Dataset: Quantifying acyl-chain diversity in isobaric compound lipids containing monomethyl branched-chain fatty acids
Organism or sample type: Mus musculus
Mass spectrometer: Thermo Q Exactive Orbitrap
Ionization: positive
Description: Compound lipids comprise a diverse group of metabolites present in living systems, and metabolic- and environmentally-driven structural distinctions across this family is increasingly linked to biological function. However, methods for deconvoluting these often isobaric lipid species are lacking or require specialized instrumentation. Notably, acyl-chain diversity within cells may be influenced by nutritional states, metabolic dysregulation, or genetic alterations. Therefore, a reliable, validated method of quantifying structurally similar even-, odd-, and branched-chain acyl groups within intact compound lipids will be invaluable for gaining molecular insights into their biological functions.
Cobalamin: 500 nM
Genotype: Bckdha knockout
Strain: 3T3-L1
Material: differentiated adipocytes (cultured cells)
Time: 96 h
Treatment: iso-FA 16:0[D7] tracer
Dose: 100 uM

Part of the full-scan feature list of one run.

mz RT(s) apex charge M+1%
846.7537 1071 3.4e5 - -
520.4355 1073 4.3e5 - -
736.4905 1074 1.6e6 1 46
711.5653 1075 7.7e5 1 41
758.4724 1075 5.1e5 1 44
822.7533 1077 7.7e5 - -
820.7382 1077 7.0e5 1 49
850.7843 1077 6.9e5 - -
849.7726 1077 4.5e5 - -
824.7675 1077 4.0e5 - -
846.7537 1077 3.4e5 - -
678.5061 1081 4.2e5 1 43
675.5429 1081 2.7e6 1 41
512.5032 1082 2.3e6 1 34
697.5248 1082 7.0e5 1 45
506.4199 1083 4.8e5 - -
826.5351 1083 4.3e5 1 53
339.2888 1084 4.9e5 - -
804.5511 1084 2.9e6 1 47
311.2575 1086 3.4e5 1 21
726.5037 1089 1.3e6 1 44
924.2689 1090 4.0e5 - -
926.2682 1090 3.3e5 - -
822.7532 1091 6.6e5 1 56
820.7376 1091 5.6e5 1 54
848.7693 1091 5.2e5 1 62
850.7842 1091 4.5e5 1 64
791.5273 1091 3.5e5 1 32
925.2699 1091 3.8e5 - -
739.5131 1092 3.2e5 1 42
776.5176 1094 3.5e5 - -
759.5623 1094 8.8e5 1 39
837.4957 1095 3.5e5 - -
768.4927 1096 1.3e6 1 49
1482.0497 1096 8.0e5 1 107
810.4777 1096 7.0e5 1 51
753.0207 1096 6.8e5 1 32
1117.2838 1096 3.5e5 2 114
820.5066 1096 1.4e6 1 47
1460.0676 1096 9.5e5 1 99
830.5688 1097 6.0e5 1 55
802.5347 1099 3.0e6 - -
822.7525 1099 8.1e5 1 42
850.7841 1099 7.4e5 1 47
848.7690 1099 6.7e5 1 54
820.7375 1099 5.4e5 1 58
876.7998 1099 4.5e5 - -
824.7672 1099 4.1e5 1 61
762.5059 1101 3.0e6 1 46
784.4878 1101 6.6e5 1 49
712.4903 1101 3.6e5 1 49
461.3619 1102 6.3e5 - -
809.5787 1105 1.1e6 1 48
848.7694 1107 8.8e5 1 54
822.7533 1107 8.8e5 1 65
531.4072 1107 7.9e5 1 34
820.7383 1107 7.8e5 1 58
850.7840 1107 7.6e5 1 54
824.7682 1107 5.3e5 1 40
876.8005 1107 4.0e5 1 55
846.7537 1107 3.4e5 1 62
759.5624 1108 3.6e5 - -
725.5813 1110 4.5e5 1 45
778.5350 1111 2.0e6 1 52
732.4544 1112 9.4e5 1 40
610.5763 1112 3.5e5 1 47
710.4724 1113 2.6e6 1 43
547.4716 1113 4.6e5 - -
481.4722 1114 4.9e5 1 34
820.7379 1114 3.9e5 - -
848.7695 1114 3.6e5 1 54
768.5535 1115 5.8e5 1 47
760.4881 1116 1.6e6 1 46
711.5403 1116 1.4e6 1 44
692.5217 1116 6.9e5 1 51
782.4703 1116 4.5e5 1 49
818.5087 1117 5.8e5 1 45
703.5740 1117 4.1e5 1 43
640.5866 1117 4.0e5 1 48
870.5225 1118 4.1e5 1 51
828.5505 1120 1.4e6 1 54
599.5028 1120 8.9e5 1 49
741.5200 1120 3.3e5 1 25
720.6249 1121 1.8e6 1 43
1199.7727 1121 8.3e5 1 75
1222.8472 1121 7.9e5 1 76
820.7376 1121 4.8e5 1 53
824.7675 1121 3.3e5 1 52
1215.7472 1122 4.1e5 1 94
625.5185 1124 1.2e6 1 45
907.5302 1124 4.2e5 1 47
741.5514 1124 1.1e6 1 45
768.5539 1124 8.2e5 1 48
822.7533 1124 4.2e5 1 55
850.7841 1124 3.5e5 - -
714.5068 1126 1.7e6 1 48
766.5336 1126 7.1e5 1 51
736.4884 1126 4.8e5 1 38
687.5583 1127 9.1e5 - -
673.5426 1127 7.4e5 1 43
835.5942 1128 7.8e5 1 51
764.5587 1128 7.5e5 1 47
586.4377 1128 6.8e5 1 42
688.5610 1128 4.3e5 - -
998.2884 1128 4.1e5 1 86
549.4875 1128 3.8e5 1 36
764.6002 1128 6.2e5 1 25
575.5027 1130 3.8e5 - -
785.5783 1130 3.4e5 1 40
746.5113 1131 4.0e5 1 57
735.5635 1133 2.8e6 1 43
771.6018 1133 1.0e6 1 44
760.4875 1133 8.8e5 1 47
712.5761 1133 4.4e5 - -
732.6003 1135 1.8e6 1 41
786.5040 1135 5.2e5 1 48
764.5218 1135 2.9e6 1 49
730.5379 1135 1.6e6 1 47
820.7384 1135 6.2e5 - -
767.5749 1136 3.6e5 1 26
819.5381 1137 3.5e5 - -
768.6216 1138 9.2e5 1 43
794.5668 1138 7.7e5 1 61
762.0791 1138 6.1e5 - -
708.5105 1138 3.4e5 1 49
822.7532 1139 7.2e5 1 51
770.5666 1139 7.0e5 - -
850.7832 1139 5.6e5 1 46
848.7683 1139 4.9e5 1 76
745.6334 1139 4.5e5 - -
1130.8732 1139 4.0e5 2 137
824.7687 1139 3.5e5 1 53
828.5496 1139 2.4e6 1 68
1478.1869 1139 2.1e6 1 89
777.5518 1139 1.1e6 - -
339.2885 1139 9.8e5 1 25
1500.1684 1139 9.0e5 1 83
1545.1596 1139 8.4e5 1 77
685.6235 1139 4.8e5 1 55
760.5724 1140 4.0e5 - -
1528.2044 1141 5.0e5 1 99
696.4956 1141 4.9e5 1 58
778.5318 1142 1.1e6 1 46
854.5644 1142 6.4e5 1 60
1495.1437 1142 3.3e5 1 89
804.5494 1143 1.5e6 1 55
788.6054 1143 1.0e6 - -
773.6165 1143 7.9e5 1 55
522.5961 1143 7.7e5 1 42
702.5060 1143 5.3e5 - -
625.5177 1143 4.5e5 1 32
728.5190 1144 2.1e6 1 55
786.5399 1144 7.3e5 1 45
744.4926 1145 3.1e5 1 53
793.5447 1146 6.8e5 - -
1409.0954 1146 6.7e5 1 115
1492.1823 1146 3.7e5 1 60
741.5296 1146 9.9e5 1 44
1428.1230 1146 9.6e5 1 105
862.6236 1146 6.5e5 1 57
1406.1410 1147 3.3e6 1 90
790.5732 1147 3.3e6 1 53
1442.1645 1147 1.0e6 1 92
721.5840 1147 5.7e5 1 38
1439.0774 1147 4.2e5 - -
1457.1018 1148 1.1e6 1 87
794.5686 1148 7.6e5 1 56
734.6411 1149 8.2e5 1 48
1471.1415 1150 2.2e6 1 92
716.5643 1150 3.8e5 1 60
1497.1594 1151 1.6e6 1 77
1486.0725 1151 1.1e6 1 90
1461.1322 1151 1.0e6 1 101
1485.1309 1151 4.1e5 - -
554.4768 1151 3.8e5 - -
570.5462 1152 1.1e6 1 52
245.0769 1152 4.0e5 - -
702.5407 1152 3.5e5 - -
764.6028 1152 3.2e5 - -
738.6449 1152 3.2e6 1 40
1512.0916 1152 8.0e5 1 119
1522.1628 1152 4.8e5 1 84
699.5577 1153 4.6e5 - -
1536.0949 1153 4.1e5 1 70
752.5574 1153 3.5e5 1 69
737.6380 1153 3.3e5 - -
1564.1279 1154 1.6e6 1 72
758.5119 1154 1.1e6 - -
797.6164 1154 9.7e5 1 48
1538.1038 1154 5.1e5 1 62
766.5733 1155 1.5e6 1 54
758.4759 1155 6.3e5 - -
1563.1184 1155 4.1e5 - -
1522.0787 1155 4.1e5 1 91
792.5887 1156 1.9e6 1 68
1590.1445 1156 9.6e5 1 84
777.6122 1156 5.2e5 - -
778.5735 1157 3.7e5 - -
786.5032 1158 5.4e5 1 63
820.5830 1158 4.1e5 - -
830.5656 1159 2.6e6 1 53
751.5717 1159 1.1e6 1 44
714.5059 1159 6.7e5 1 50
769.5476 1159 5.1e5 - -
712.6330 1159 4.9e5 1 40
812.5193 1159 4.3e5 1 57
1073.3080 1159 4.1e5 1 80
856.5810 1159 3.5e5 1 40
548.5161 1159 3.4e5 - -
773.5807 1160 1.1e6 1 48
601.5181 1160 5.7e5 1 38
558.4851 1161 3.3e5 1 41
518.4924 1162 1.6e6 1 39
536.5029 1162 9.7e5 1 45
744.4929 1163 1.8e6 1 46
770.5094 1164 1.1e6 1 45
638.6070 1164 9.1e5 1 51
697.5859 1164 7.2e5 1 49
796.5243 1164 5.3e5 - -
627.5338 1164 4.4e5 1 49
534.5006 1164 3.8e5 - -
1507.0918 1164 3.4e5 - -
815.6276 1165 2.7e6 1 58
1480.1090 1165 4.2e5 - -
738.5290 1165 3.2e5 1 58
806.5655 1165 2.1e6 1 50
520.5081 1165 1.6e6 1 41
538.5189 1165 6.7e5 1 51
812.5543 1165 6.3e5 1 43
264.2679 1165 5.3e5 1 17
813.6087 1165 3.4e5 1 47
1422.1224 1165 3.2e5 1 87
712.4878 1166 1.3e6 1 42
584.5615 1166 5.6e5 1 30
850.7826 1166 4.4e5 - -
820.7371 1166 4.2e5 - -
816.5888 1167 2.4e6 1 51
549.4873 1167 8.9e5 1 38
820.5837 1167 5.8e5 1 52
723.6015 1169 3.4e6 1 43
422.3257 1169 4.4e5 - -
762.5034 1170 1.6e6 1 48
842.6246 1170 1.4e6 1 52
868.6407 1170 8.2e5 1 56
575.5026 1170 7.1e5 1 37
551.5271 1170 5.5e5 1 38
710.5109 1170 5.3e5 1 53
1456.0352 1170 5.2e5 1 75
599.5025 1170 4.7e5 1 48
795.5991 1170 3.8e5 - -
803.6260 1170 3.1e5 1 59
727.5708 1171 1.8e6 1 51
738.5024 1171 1.4e6 1 45
699.6020 1171 1.1e6 1 51
451.3603 1171 8.8e5 1 18
799.6322 1171 7.9e5 1 58
668.6176 1171 7.0e5 1 47
625.5180 1171 5.0e5 1 53
1506.0478 1171 3.6e5 1 75
788.5188 1172 1.4e6 1 47
493.4072 1172 9.3e5 1 25
603.5341 1172 4.8e5 1 41
792.5521 1172 1.6e6 1 47
777.5522 1172 7.2e5 1 26
435.3209 1172 5.4e5 - -
540.5342 1173 2.7e6 1 36
429.2394 1173 9.2e5 1 24
803.5421 1173 4.1e5 - -
690.5419 1175 2.1e6 1 45
904.5904 1175 6.3e5 1 58
705.5567 1175 5.6e5 1 44
725.6173 1176 3.3e6 1 47
830.5657 1176 2.0e6 1 46
887.5628 1176 9.5e5 1 50
1556.2356 1176 8.0e5 1 97
775.5935 1176 6.2e5 1 41
1532.2334 1176 5.1e5 1 98
909.5455 1176 4.4e5 1 75
752.6050 1176 3.8e5 - -
1496.3056 1177 1.9e6 1 76
556.3024 1177 4.5e5 - -
769.6315 1177 3.4e5 - -
717.5896 1178 2.4e6 1 43
610.6235 1178 1.9e6 1 47
596.6080 1178 1.6e6 1 45
1494.2177 1178 5.9e5 1 83
361.2728 1178 5.2e5 1 33
554.5617 1178 4.0e5 1 31
582.5927 1178 3.9e5 1 41
822.7516 1178 8.7e5 1 52
820.7364 1178 8.1e5 - -
848.7691 1178 8.1e5 - -
824.7664 1178 5.1e5 - -
1464.2098 1178 3.1e5 1 127
817.6430 1179 1.4e6 1 52
1514.2259 1179 6.5e5 1 104
736.5256 1179 6.5e5 1 43
620.6435 1179 5.8e5 1 44
794.5624 1179 3.5e5 - -
795.5667 1179 3.1e5 - -
788.5551 1180 3.3e6 1 47
742.5376 1180 3.0e6 1 44
738.5399 1180 1.4e6 1 39
801.6484 1180 6.7e5 1 47
612.1810 1180 3.2e5 1 52
531.5469 1181 3.1e6 1 39
814.6125 1181 3.9e5 1 20
618.6517 1181 3.1e5 1 45
553.5284 1182 8.7e5 1 37
800.5776 1182 6.1e5 1 59
770.5083 1183 2.3e6 1 50
692.5578 1183 1.4e6 1 51
814.5711 1183 1.3e6 1 56
610.1835 1183 8.6e5 1 50
822.5985 1183 5.6e5 1 40
512.5290 1183 4.8e5 - -
818.6040 1184 1.6e6 1 56
841.6432 1184 1.1e6 1 45
796.5254 1184 7.7e5 1 55
747.6004 1184 5.2e5 1 63
506.4927 1184 4.3e5 1 40
724.5685 1184 3.7e5 - -
822.7524 1184 1.1e6 1 48
824.7668 1184 5.7e5 - -
1146.3266 1184 3.4e5 1 94
1479.0900 1184 3.2e5 1 74
753.5526 1185 1.8e6 1 32
820.7375 1185 1.0e6 - -
849.7717 1185 5.8e5 - -
702.5864 1186 1.2e6 1 40
1494.1563 1186 5.4e5 1 70
540.5342 1186 4.9e5 - -
1489.1366 1186 4.4e5 1 94
484.2814 1186 3.3e5 - -
1472.1775 1187 1.7e6 1 78
754.5344 1187 1.7e6 1 46
536.5027 1187 1.0e6 1 37
730.5661 1187 9.2e5 - -
596.4877 1187 8.4e5 1 39
762.5272 1187 6.4e5 1 43
1459.1766 1187 6.0e5 1 82
590.5511 1187 5.5e5 1 47
1504.2022 1187 5.2e5 1 96
1515.1435 1187 4.4e5 1 104
656.5242 1188 9.8e5 1 56
1498.1925 1188 8.5e5 1 88
812.5439 1188 5.2e5 - -
756.5800 1188 4.7e5 - -
752.6362 1188 4.3e5 - -
1507.1408 1189 8.7e5 1 75
563.5367 1189 6.3e5 - -
448.3496 1189 6.2e5 - -
651.5338 1189 4.8e5 - -
1536.2253 1189 4.7e5 - -
984.8773 1189 4.2e5 - -
1521.1739 1189 3.5e5 - -
779.5668 1190 2.0e6 1 42
711.6014 1190 1.0e6 1 46
606.5083 1190 5.4e5 - -
1481.2112 1190 4.0e5 - -
711.5656 1190 3.0e6 1 39
550.6276 1190 2.9e6 1 45
788.5186 1190 1.5e6 1 50
369.3509 1190 1.5e6 - -
1525.1926 1190 1.2e6 1 107
816.5865 1190 9.2e5 1 33
848.7686 1190 9.2e5 - -
775.6329 1190 7.8e5 - -
790.5718 1190 7.6e5 - -
821.7413 1190 6.3e5 - -
733.5544 1190 4.6e5 - -
820.6210 1191 2.0e6 1 67
1534.2497 1191 1.2e6 - -
1551.2058 1191 1.2e6 1 98
792.5519 1191 1.1e6 1 59
439.2025 1191 1.1e6 - -
751.6313 1191 7.8e5 - -
625.5175 1191 7.1e5 1 44
551.3270 1191 5.5e5 - -
739.5986 1191 4.9e5 - -
704.5570 1191 4.6e5 - -
1577.2174 1191 4.5e5 1 105
251.0461 1191 3.7e5 - -
1530.2114 1191 3.5e5 1 94
813.5449 1191 3.3e5 - -
707.4925 1192 3.2e6 - -
607.3899 1192 2.2e6 1 53
406.2522 1192 2.0e6 1 39
383.1398 1192 1.9e6 1 24
1325.8994 1192 1.1e6 1 100
495.2648 1192 8.2e5 1 40
776.6010 1192 6.6e5 - -
568.4922 1192 6.3e5 - -
860.6131 1192 5.4e5 1 72
528.4995 1192 4.7e5 - -
420.3180 1192 3.6e5 - -
737.6148 1192 3.4e5 - -
706.4946 1193 2.9e6 - -
832.5811 1193 2.2e6 1 48
694.4954 1193 1.9e6 1 51
